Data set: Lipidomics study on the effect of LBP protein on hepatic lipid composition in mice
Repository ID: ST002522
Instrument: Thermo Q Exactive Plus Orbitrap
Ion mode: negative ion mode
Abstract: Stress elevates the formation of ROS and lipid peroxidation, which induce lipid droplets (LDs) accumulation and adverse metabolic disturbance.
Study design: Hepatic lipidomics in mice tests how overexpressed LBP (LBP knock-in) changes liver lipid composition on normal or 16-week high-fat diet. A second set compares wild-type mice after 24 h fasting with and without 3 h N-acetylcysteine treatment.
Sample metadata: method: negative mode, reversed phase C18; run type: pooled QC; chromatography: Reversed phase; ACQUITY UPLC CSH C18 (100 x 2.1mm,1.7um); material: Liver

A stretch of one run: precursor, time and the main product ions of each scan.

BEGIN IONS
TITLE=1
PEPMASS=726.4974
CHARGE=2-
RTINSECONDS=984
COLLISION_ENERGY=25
281.2466 100
279.2312 67
415.2241 20
282.2505 16
152.9940 15
417.2401 14
280.2355 11
281.2792 9
307.2629 8
283.2622 7
1445.6931 6
356.6373 5
391.2203 5
593.8801 5
228.2321 5
970.3633 5
417.1042 4
773.6190 4
168.2410 4
215.6397 4
126.2222 4
155.0299 4
END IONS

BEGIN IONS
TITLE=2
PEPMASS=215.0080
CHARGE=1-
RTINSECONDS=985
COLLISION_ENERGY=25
215.0079 100
215.0567 1
215.1269 1
END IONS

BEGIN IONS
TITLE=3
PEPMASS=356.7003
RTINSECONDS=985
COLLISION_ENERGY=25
356.7001 100
126.9031 80
265.8290 3
90.8637 2
END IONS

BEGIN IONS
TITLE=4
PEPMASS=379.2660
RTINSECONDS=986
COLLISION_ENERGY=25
174.9542 100
228.5730 54
301.5305 35
143.8039 27
313.1006 26
95.3713 24
271.8671 22
103.7260 22
193.2538 22
263.6071 22
END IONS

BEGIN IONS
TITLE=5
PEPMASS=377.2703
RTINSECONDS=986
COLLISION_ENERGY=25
231.6504 100
301.5469 98
98.2749 82
171.0755 77
78.7367 76
159.3631 76
118.7155 74
223.9915 74
117.2371 74
129.1390 68
158.6899 67
END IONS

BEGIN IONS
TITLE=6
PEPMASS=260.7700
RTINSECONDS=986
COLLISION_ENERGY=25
126.9032 100
260.7699 84
187.0956 49
125.0955 20
91.0079 5
97.1163 4
164.8750 4
89.9779 4
80.0635 4
END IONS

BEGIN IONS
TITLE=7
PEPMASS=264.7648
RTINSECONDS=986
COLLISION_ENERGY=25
126.9032 100
264.7646 73
96.9586 6
END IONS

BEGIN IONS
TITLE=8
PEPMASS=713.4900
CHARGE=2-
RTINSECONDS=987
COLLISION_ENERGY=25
281.2469 100
255.2315 42
279.2310 40
415.2225 17
391.2259 15
152.9941 10
301.5460 8
1379.0508 8
228.5304 7
567.3972 6
407.1211 6
233.0059 6
713.4844 6
213.8326 6
192.4810 6
177.3577 5
END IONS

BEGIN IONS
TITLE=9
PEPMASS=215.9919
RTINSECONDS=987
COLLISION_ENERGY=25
215.9919 100
144.0071 2
157.8617 1
125.8715 1
END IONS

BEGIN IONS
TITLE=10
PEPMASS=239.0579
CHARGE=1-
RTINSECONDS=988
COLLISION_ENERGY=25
223.0264 100
91.0204 3
239.0593 3
END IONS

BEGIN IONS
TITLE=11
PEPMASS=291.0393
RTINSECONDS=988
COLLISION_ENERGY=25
291.0392 100
110.4595 3
END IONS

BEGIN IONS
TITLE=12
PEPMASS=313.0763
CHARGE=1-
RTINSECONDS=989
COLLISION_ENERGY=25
91.0203 100
75.0070 20
92.9997 10
297.0462 9
255.2318 8
228.9209 4
269.2120 4
168.0569 3
176.0782 3
258.8802 2
END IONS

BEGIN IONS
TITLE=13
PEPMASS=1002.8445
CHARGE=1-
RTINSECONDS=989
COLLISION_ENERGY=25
327.2311 100
283.2408 35
226.8980 10
110.9358 5
84.9201 4
132.8687 4
END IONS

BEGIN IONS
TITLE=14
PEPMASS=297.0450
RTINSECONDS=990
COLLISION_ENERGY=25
297.0451 100
230.8492 12
160.9738 11
END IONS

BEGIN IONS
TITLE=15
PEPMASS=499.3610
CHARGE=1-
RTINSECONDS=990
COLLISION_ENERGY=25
255.2307 100
125.0955 99
499.3637 63
261.1328 52
243.1226 49
126.9034 49
187.0953 47
228.2508 20
228.2265 19
197.2120 14
97.0636 14
373.6642 14
END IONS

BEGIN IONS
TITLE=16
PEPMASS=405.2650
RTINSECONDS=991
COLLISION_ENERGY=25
331.2649 100
200.9644 24
168.0547 18
126.9030 17
118.0804 15
268.9547 13
115.0271 12
END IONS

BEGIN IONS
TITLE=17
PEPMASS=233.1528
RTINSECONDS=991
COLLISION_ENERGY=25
233.1530 100
159.0645 30
97.0640 14
188.9409 10
116.9189 7
176.9408 6
117.9270 4
145.9223 4
144.9507 3
115.9188 3
187.9332 3
189.0905 3
99.9242 3
100.9243 3
126.8324 3
205.8610 2
95.0490 2
END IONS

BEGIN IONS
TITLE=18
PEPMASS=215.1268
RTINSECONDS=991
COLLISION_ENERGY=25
215.0079 100
215.0567 1
215.0470 1
END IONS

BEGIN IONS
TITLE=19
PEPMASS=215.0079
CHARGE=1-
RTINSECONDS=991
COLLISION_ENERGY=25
215.0079 100
214.9592 1
215.0573 1
END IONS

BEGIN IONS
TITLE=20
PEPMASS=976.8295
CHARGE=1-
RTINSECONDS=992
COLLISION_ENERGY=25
327.2307 100
283.2408 32
229.1951 3
100.9789 3
114.1383 3
83.0088 2
121.0382 2
99.8641 2
END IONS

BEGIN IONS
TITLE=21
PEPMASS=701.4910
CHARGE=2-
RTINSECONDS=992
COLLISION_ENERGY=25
281.2468 100
255.2309 67
391.2228 23
701.4852 13
301.5619 12
152.9944 11
417.2395 10
301.5173 7
1122.7721 4
90.4308 3
86.8834 3
222.5871 3
117.5900 3
78.9751 3
255.9063 3
249.3563 2
END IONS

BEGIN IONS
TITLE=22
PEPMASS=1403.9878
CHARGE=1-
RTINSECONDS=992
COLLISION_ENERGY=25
255.2315 100
391.2248 62
281.2470 58
673.4786 48
152.9942 46
409.2338 20
1403.9982 19
78.9573 19
227.8354 18
197.2315 11
809.4650 8
END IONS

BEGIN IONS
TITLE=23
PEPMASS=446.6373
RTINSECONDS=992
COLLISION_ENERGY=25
446.6372 100
126.9033 41
301.5413 9
78.6747 9
159.0340 8
214.6811 8
144.1956 8
84.5021 7
END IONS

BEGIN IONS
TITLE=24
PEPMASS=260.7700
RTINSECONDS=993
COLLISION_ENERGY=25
126.9032 100
260.7701 79
187.0955 24
125.0954 9
END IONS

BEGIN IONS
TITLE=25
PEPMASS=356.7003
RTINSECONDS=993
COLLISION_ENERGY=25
356.7002 100
126.9032 76
144.8989 3
80.1103 3
END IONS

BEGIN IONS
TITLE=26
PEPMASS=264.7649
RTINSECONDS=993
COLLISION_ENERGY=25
126.9032 100
264.7648 84
135.9244 3
END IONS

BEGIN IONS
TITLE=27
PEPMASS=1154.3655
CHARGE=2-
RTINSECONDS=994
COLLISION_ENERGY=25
281.2464 100
255.2307 61
701.4860 31
391.2238 27
417.2397 12
228.4398 9
152.9941 8
281.2788 7
282.2498 7
301.5392 6
228.4606 6
168.0459 6
470.6725 5
110.9378 5
126.7913 5
105.5910 5
78.6707 5
126.2218 5
182.0500 4
91.7612 4
82.7763 4
END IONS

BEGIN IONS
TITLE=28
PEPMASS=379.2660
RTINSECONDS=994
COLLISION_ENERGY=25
174.9543 100
144.8966 27
110.9362 24
80.0793 22
124.0658 21
100.1173 20
END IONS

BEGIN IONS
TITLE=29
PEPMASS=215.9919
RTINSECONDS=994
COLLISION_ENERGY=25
215.9917 100
144.0072 2
157.8613 2
125.8715 2
END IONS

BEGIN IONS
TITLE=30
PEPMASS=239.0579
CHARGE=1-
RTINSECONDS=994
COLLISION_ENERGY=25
223.0264 100
195.1364 4
91.0205 3
239.0618 2
END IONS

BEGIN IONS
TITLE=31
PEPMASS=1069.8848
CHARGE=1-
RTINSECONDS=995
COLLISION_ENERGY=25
1009.8569 100
753.6204 57
255.2312 49
168.0404 23
534.5958 21
273.0248 19
850.5923 16
END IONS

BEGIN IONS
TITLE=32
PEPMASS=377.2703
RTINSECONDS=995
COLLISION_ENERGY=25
301.5557 100
301.5145 83
126.2159 51
108.1292 48
161.5983 46
113.9707 46
108.6029 41
96.9151 39
END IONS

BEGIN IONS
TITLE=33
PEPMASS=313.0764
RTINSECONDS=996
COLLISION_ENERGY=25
91.0204 100
75.0072 33
93.0000 11
297.0451 10
255.2319 7
269.2113 6
106.9763 5
END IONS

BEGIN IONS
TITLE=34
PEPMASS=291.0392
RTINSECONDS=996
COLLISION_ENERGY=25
291.0391 100
83.9487 3
END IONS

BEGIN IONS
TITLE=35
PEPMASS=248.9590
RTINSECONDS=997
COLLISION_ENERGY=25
112.9838 100
154.9719 6
180.9721 3
229.7760 3
144.8923 2
END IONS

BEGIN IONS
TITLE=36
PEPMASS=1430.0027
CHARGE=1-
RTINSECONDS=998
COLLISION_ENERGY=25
255.2309 100
281.2483 98
78.9573 69
279.2317 67
152.9940 52
391.2229 51
737.0034 37
1028.6353 35
927.2261 34
256.2339 34
335.8279 30
110.9371 28
248.7274 27
140.0469 25
END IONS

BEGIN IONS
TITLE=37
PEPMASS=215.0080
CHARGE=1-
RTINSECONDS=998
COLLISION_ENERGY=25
215.0079 100
215.0572 1
215.0470 1
END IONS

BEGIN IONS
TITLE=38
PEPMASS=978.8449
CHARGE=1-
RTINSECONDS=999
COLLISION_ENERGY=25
303.2302 100
327.2313 55
329.2442 23
227.8418 21
227.8639 21
283.2427 15
179.9165 13
915.0565 13
883.7386 12
653.5256 10
139.1334 9
END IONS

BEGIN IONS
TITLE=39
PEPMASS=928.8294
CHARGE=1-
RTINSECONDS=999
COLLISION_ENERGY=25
281.2466 100
255.2311 90
253.2154 31
281.2794 9
425.3813 5
247.0259 5
110.9359 5
369.2127 5
770.5602 5
925.5773 4
END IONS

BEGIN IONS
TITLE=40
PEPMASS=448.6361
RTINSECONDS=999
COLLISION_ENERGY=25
448.6361 100
126.9032 48
98.2703 4
116.7274 4
110.9386 4
301.5418 3
78.6688 3
165.6054 3
409.4541 3
84.7023 3
208.6466 3
130.2296 2
END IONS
